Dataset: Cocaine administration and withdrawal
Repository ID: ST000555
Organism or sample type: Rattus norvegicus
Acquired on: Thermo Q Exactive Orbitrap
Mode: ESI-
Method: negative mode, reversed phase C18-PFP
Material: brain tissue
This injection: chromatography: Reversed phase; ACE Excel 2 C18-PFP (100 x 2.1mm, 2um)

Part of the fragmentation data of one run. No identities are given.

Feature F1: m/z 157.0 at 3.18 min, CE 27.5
1. 101.2 [1.3]
2. 112.0 [1.3]
3. 113.0 [4.2]
4. 114.1 [0.5]
5. 116.9 [0.6]
6. 127.1 [1.2]
7. 129.1 [1.2]
8. 138.5 [1.9]
9. 139.1 [3.1]
10. 157.1 [100.0]

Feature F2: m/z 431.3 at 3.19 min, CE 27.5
1. 275.2 [20.9]
2. 305.2 [15.9]
3. 319.0 [69.6]
4. 320.2 [9.9]
5. 349.1 [44.7]
6. 350.3 [22.6]
7. 351.3 [100.0]
8. 352.3 [22.1]
9. 412.0 [8.1]
10. 413.1 [13.1]

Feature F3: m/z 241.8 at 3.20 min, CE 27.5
1. 224.9 [100.0]

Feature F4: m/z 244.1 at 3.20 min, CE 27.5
1. 199.0 [3.1]
2. 225.1 [6.1]
3. 226.2 [13.0]
4. 226.9 [100.0]
5. 227.9 [8.0]

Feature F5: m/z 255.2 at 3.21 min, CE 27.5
1. 74.1 [24.0]
2. 197.1 [26.2]
3. 210.2 [26.0]
4. 211.2 [80.7]
5. 212.1 [59.1]
6. 226.9 [23.6]
7. 236.8 [99.1]
8. 238.0 [38.7]
9. 240.2 [100.0]
10. 255.3 [99.2]

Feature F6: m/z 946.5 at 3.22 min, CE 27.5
1. 482.4 [27.7]
2. 483.4 [5.7]
3. 898.5 [9.2]
4. 899.5 [6.5]
5. 916.5 [100.0]
6. 917.5 [50.0]
7. 928.5 [34.9]
8. 929.5 [13.3]

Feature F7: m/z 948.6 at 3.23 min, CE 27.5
1. 482.3 [25.4]
2. 483.3 [6.5]
3. 898.5 [6.5]
4. 899.4 [3.9]
5. 916.4 [100.0]
6. 917.5 [56.2]
7. 918.5 [14.7]
8. 928.5 [38.6]
9. 929.4 [17.8]
10. 930.5 [4.8]

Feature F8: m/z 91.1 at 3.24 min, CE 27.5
1. 59.0 [4.5]
2. 70.9 [7.0]
3. 89.1 [4.5]
4. 91.0 [100.0]

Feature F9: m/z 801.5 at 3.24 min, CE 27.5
1. 689.9 [100.0]
2. 690.5 [81.1]
3. 691.6 [3.6]

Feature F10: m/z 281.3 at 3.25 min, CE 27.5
1. 209.2 [26.6]
2. 218.4 [40.7]
3. 235.9 [75.3]
4. 236.9 [100.0]
5. 238.1 [75.4]
6. 244.9 [29.7]
7. 247.2 [35.4]
8. 249.1 [75.0]
9. 263.0 [93.1]
10. 264.1 [84.1]

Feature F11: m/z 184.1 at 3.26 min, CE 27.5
1. 69.1 [14.3]
2. 89.0 [83.3]
3. 113.1 [13.0]
4. 125.1 [13.1]
5. 139.1 [100.0]
6. 140.0 [11.4]
7. 141.1 [49.6]
8. 165.0 [85.3]
9. 166.0 [17.9]
10. 167.0 [24.0]

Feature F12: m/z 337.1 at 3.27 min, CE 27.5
1. 293.0 [100.0]
2. 294.0 [11.4]

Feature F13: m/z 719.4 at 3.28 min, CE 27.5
1. 293.2 [49.3]
2. 359.1 [61.8]
3. 631.5 [30.9]
4. 675.1 [66.7]
5. 687.0 [29.3]
6. 687.7 [100.0]
7. 696.9 [32.4]
8. 700.6 [63.5]
9. 702.3 [33.2]
10. 703.0 [43.0]

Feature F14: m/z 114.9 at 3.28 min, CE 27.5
1. 70.9 [2.3]
2. 97.1 [1.9]
3. 115.0 [100.0]

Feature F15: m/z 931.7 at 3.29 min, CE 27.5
1. 748.2 [17.4]
2. 821.1 [52.7]
3. 900.5 [100.0]
4. 901.2 [79.2]
5. 902.1 [16.0]
6. 909.1 [47.5]
7. 910.1 [40.0]
8. 913.2 [24.7]
9. 914.2 [81.6]
10. 915.1 [39.9]

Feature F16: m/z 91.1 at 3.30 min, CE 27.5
1. 59.0 [8.0]
2. 70.9 [8.1]
3. 75.1 [0.7]
4. 89.0 [3.7]
5. 91.0 [100.0]

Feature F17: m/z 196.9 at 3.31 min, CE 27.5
1. 124.9 [100.0]
2. 153.1 [4.2]
3. 154.0 [6.7]
4. 165.0 [28.6]
5. 178.9 [3.9]
6. 181.0 [15.5]

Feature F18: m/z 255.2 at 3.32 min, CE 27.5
1. 74.1 [9.4]
2. 131.1 [16.9]
3. 193.0 [21.3]
4. 211.1 [100.0]
5. 212.3 [22.0]
6. 225.1 [13.2]
7. 227.2 [24.0]
8. 236.0 [17.9]
9. 237.0 [55.4]
10. 255.3 [14.0]

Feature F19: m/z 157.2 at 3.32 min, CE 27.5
1. 71.0 [0.6]
2. 111.2 [2.6]
3. 113.0 [6.2]
4. 139.1 [4.5]
5. 157.0 [100.0]

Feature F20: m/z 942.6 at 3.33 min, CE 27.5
1. 539.3 [73.6]
2. 619.3 [29.4]
3. 637.2 [74.2]
4. 897.6 [23.6]
5. 903.8 [27.0]
6. 919.8 [29.3]
7. 923.3 [22.1]
8. 924.2 [22.4]
9. 925.3 [100.0]
10. 926.2 [30.3]

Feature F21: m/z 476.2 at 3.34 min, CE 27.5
1. 281.1 [100.0]
2. 282.1 [6.9]

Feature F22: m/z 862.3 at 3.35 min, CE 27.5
1. 724.2 [19.9]
2. 732.6 [17.8]
3. 763.5 [63.3]
4. 772.4 [100.0]
5. 773.2 [37.4]
6. 830.8 [18.9]
7. 831.6 [26.9]
8. 844.1 [39.8]
9. 845.0 [11.8]
10. 853.0 [38.8]

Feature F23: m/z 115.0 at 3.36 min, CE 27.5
1. 71.0 [2.4]
2. 96.9 [2.0]
3. 115.0 [100.0]

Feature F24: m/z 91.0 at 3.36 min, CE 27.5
1. 59.0 [4.4]
2. 71.0 [4.9]
3. 89.0 [1.3]
4. 90.8 [100.0]

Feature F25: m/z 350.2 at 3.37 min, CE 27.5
1. 211.2 [9.7]
2. 245.1 [24.6]
3. 263.1 [100.0]
4. 264.2 [4.4]
5. 332.2 [4.4]

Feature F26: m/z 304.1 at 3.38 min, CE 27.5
1. 226.2 [5.3]
2. 260.1 [100.0]

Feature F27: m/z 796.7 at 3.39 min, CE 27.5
1. 751.9 [6.6]
2. 752.5 [79.2]
3. 779.1 [24.5]
4. 784.8 [100.0]

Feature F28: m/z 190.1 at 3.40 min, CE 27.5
1. 147.0 [100.0]
2. 148.1 [8.1]
3. 175.0 [19.9]
4. 189.9 [38.2]

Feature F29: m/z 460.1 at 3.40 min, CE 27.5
1. 137.0 [4.7]
2. 281.0 [100.0]
3. 282.1 [12.5]

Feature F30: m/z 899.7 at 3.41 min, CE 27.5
1. 539.3 [95.5]
2. 540.4 [38.9]
3. 619.3 [54.1]
4. 620.3 [21.7]
5. 637.3 [100.0]
6. 638.4 [25.9]
7. 787.0 [33.9]
8. 867.7 [27.0]
9. 881.6 [59.9]
10. 890.5 [53.9]

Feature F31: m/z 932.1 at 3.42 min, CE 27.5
1. 820.3 [16.5]
2. 821.1 [9.4]
3. 850.4 [6.0]
4. 899.7 [5.3]
5. 909.4 [7.7]
6. 914.1 [100.0]
7. 915.0 [33.8]
8. 915.7 [9.9]
9. 921.4 [10.7]
10. 922.8 [15.0]

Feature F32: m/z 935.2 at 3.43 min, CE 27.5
1. 539.2 [98.6]
2. 540.2 [31.4]
3. 619.2 [51.6]
4. 620.3 [15.1]
5. 637.3 [100.0]
6. 638.4 [31.8]
7. 916.7 [25.8]
8. 917.3 [32.6]
9. 918.1 [17.0]
10. 926.1 [39.0]

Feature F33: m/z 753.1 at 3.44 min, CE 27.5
1. 641.5 [100.0]
2. 642.4 [50.3]

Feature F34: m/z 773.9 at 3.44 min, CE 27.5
1. 663.3 [25.6]
2. 702.4 [12.8]
3. 710.0 [20.1]
4. 714.3 [100.0]
5. 717.2 [33.8]
6. 718.6 [55.8]
7. 725.8 [11.2]
8. 754.2 [14.2]
9. 758.1 [14.4]
10. 758.9 [38.2]

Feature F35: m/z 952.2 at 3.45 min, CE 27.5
1. 898.3 [7.5]
2. 907.1 [25.9]
3. 913.2 [36.4]
4. 919.2 [11.7]
5. 921.9 [54.8]
6. 922.6 [70.1]
7. 928.0 [69.6]
8. 928.7 [78.6]
9. 934.6 [11.4]
10. 937.1 [100.0]

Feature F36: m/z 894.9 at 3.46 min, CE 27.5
1. 782.8 [9.5]
2. 783.5 [7.1]
3. 784.2 [3.5]
4. 850.1 [24.5]
5. 856.2 [27.8]
6. 862.2 [5.9]
7. 865.1 [82.4]
8. 871.2 [91.4]
9. 877.1 [10.3]
10. 880.0 [100.0]

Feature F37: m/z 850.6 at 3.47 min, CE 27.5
1. 739.6 [100.0]
2. 740.5 [9.8]

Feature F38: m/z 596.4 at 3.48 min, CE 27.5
1. 566.7 [21.6]
2. 570.5 [5.1]
3. 576.6 [100.0]
4. 580.5 [34.8]
5. 586.4 [28.9]

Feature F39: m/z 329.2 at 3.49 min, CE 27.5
1. 253.2 [5.9]
2. 254.2 [3.1]
3. 271.2 [100.0]
4. 272.2 [15.4]
5. 285.3 [4.7]
6. 311.2 [36.9]
7. 312.2 [6.2]

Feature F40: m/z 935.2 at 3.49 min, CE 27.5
1. 539.3 [75.0]
2. 540.3 [22.3]
3. 619.2 [34.9]
4. 620.3 [13.6]
5. 637.3 [100.0]
6. 638.3 [23.2]
7. 858.1 [9.7]
8. 917.3 [43.1]
9. 918.2 [11.6]
10. 925.9 [29.3]

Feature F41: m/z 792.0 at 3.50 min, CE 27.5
1. 699.3 [5.7]
2. 747.5 [23.9]
3. 748.1 [67.4]
4. 768.3 [3.0]
5. 774.3 [27.1]
6. 780.1 [100.0]
7. 780.9 [21.5]

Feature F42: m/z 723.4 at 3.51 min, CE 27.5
1. 689.1 [3.6]
2. 696.6 [7.7]
3. 703.4 [14.0]
4. 707.8 [100.0]
5. 708.6 [12.9]
6. 711.0 [5.4]
7. 712.4 [11.4]

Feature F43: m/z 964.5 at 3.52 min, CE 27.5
1. 716.8 [6.2]
2. 717.6 [3.6]
3. 938.1 [13.7]
4. 943.3 [6.8]
5. 944.0 [100.0]
6. 946.9 [3.3]
7. 949.8 [23.9]
8. 950.4 [24.3]
9. 952.6 [13.8]

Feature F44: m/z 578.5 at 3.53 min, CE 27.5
1. 473.8 [7.9]
2. 477.9 [10.2]
3. 483.8 [18.0]
4. 562.7 [17.8]
5. 566.1 [100.0]
6. 567.6 [4.0]
7. 569.5 [16.3]

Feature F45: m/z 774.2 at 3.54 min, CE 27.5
1. 717.0 [4.6]
2. 726.1 [5.1]
3. 754.2 [13.4]
4. 754.9 [6.0]
5. 758.6 [100.0]
6. 760.9 [4.0]
7. 762.9 [8.1]

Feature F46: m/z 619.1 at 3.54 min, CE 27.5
1. 477.8 [5.1]
2. 483.9 [14.0]
3. 603.3 [19.0]
4. 606.7 [100.0]
5. 610.1 [7.3]

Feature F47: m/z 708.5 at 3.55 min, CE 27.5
1. 487.3 [15.4]
2. 663.6 [5.5]
3. 670.2 [5.7]
4. 675.5 [6.1]
5. 678.5 [37.4]
6. 679.5 [4.8]
7. 684.6 [45.8]
8. 691.1 [4.1]
9. 693.5 [100.0]
10. 694.4 [12.3]

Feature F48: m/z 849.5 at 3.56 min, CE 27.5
1. 739.4 [35.3]
2. 747.6 [40.6]
3. 774.1 [24.5]
4. 780.5 [31.2]
5. 811.4 [37.5]
6. 815.9 [56.1]
7. 816.8 [29.6]
8. 818.4 [29.6]
9. 835.0 [18.4]
10. 836.7 [100.0]

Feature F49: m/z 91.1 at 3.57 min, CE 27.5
1. 59.0 [3.6]
2. 71.0 [9.1]
3. 89.0 [3.8]
4. 90.9 [100.0]

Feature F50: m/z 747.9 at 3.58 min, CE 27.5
1. 516.9 [11.1]
2. 689.0 [13.9]
3. 692.3 [9.7]
4. 703.6 [100.0]
5. 710.7 [15.6]
6. 714.5 [96.3]
7. 728.2 [13.1]
8. 732.5 [70.4]
9. 733.2 [10.3]
10. 736.9 [32.9]

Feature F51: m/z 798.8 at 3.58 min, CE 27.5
1. 754.3 [62.5]
2. 755.1 [5.4]
3. 760.7 [16.9]
4. 765.3 [100.0]
5. 766.3 [6.1]
6. 775.3 [6.3]
7. 776.0 [7.7]
8. 779.0 [5.9]
9. 783.3 [29.4]
10. 787.6 [16.6]

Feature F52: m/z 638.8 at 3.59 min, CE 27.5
1. 506.6 [3.7]
2. 516.8 [34.5]
3. 599.8 [5.2]
4. 603.2 [100.0]
5. 608.6 [3.7]
6. 612.0 [42.6]
7. 612.7 [8.2]
8. 617.8 [10.8]
9. 626.4 [94.0]
10. 630.1 [15.1]

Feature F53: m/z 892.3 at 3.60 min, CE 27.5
1. 715.6 [5.7]
2. 741.9 [3.6]
3. 750.9 [16.3]
4. 772.3 [9.2]
5. 781.1 [100.0]
6. 782.1 [17.9]
7. 871.2 [4.0]
8. 874.3 [4.6]
9. 875.4 [3.7]

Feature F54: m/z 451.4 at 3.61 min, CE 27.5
1. 225.1 [100.0]
2. 226.2 [11.6]
3. 351.2 [3.3]
4. 367.2 [16.4]
5. 368.3 [3.2]
6. 433.4 [53.8]
7. 434.4 [15.6]

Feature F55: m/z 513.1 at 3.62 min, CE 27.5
1. 451.4 [100.0]
2. 468.4 [5.4]
3. 495.2 [9.9]
4. 496.2 [3.2]

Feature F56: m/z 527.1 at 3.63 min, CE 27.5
1. 301.0 [15.5]
2. 434.0 [10.6]
3. 451.4 [100.0]
4. 453.2 [9.2]
5. 482.2 [24.7]
6. 483.1 [13.5]
7. 484.3 [17.5]
8. 508.0 [15.2]
9. 509.3 [29.3]
10. 510.4 [12.4]

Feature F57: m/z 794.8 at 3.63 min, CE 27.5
1. 742.4 [4.6]
2. 776.8 [13.0]
3. 777.7 [3.3]
4. 785.7 [100.0]
5. 786.6 [16.6]

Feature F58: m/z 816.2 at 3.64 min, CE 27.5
1. 456.4 [23.0]
2. 491.9 [37.1]
3. 604.3 [20.3]
4. 753.2 [32.1]
5. 780.0 [22.6]
6. 796.3 [35.5]
7. 800.7 [100.0]
8. 801.5 [25.1]
9. 805.4 [28.8]
10. 807.3 [44.5]

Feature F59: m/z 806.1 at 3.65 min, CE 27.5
1. 668.7 [5.8]
2. 717.3 [7.8]
3. 741.9 [13.7]
4. 746.3 [76.9]
5. 747.1 [6.7]
6. 750.8 [9.6]
7. 791.8 [8.3]
8. 794.3 [5.7]
9. 796.7 [100.0]
10. 797.5 [15.5]

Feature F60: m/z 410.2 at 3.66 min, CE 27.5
1. 128.0 [22.1]
2. 219.1 [9.4]
3. 263.2 [54.6]
4. 264.1 [6.4]
5. 281.1 [47.3]
6. 282.3 [5.4]
7. 329.1 [5.1]
8. 374.3 [4.5]
9. 392.1 [100.0]
10. 393.2 [14.0]
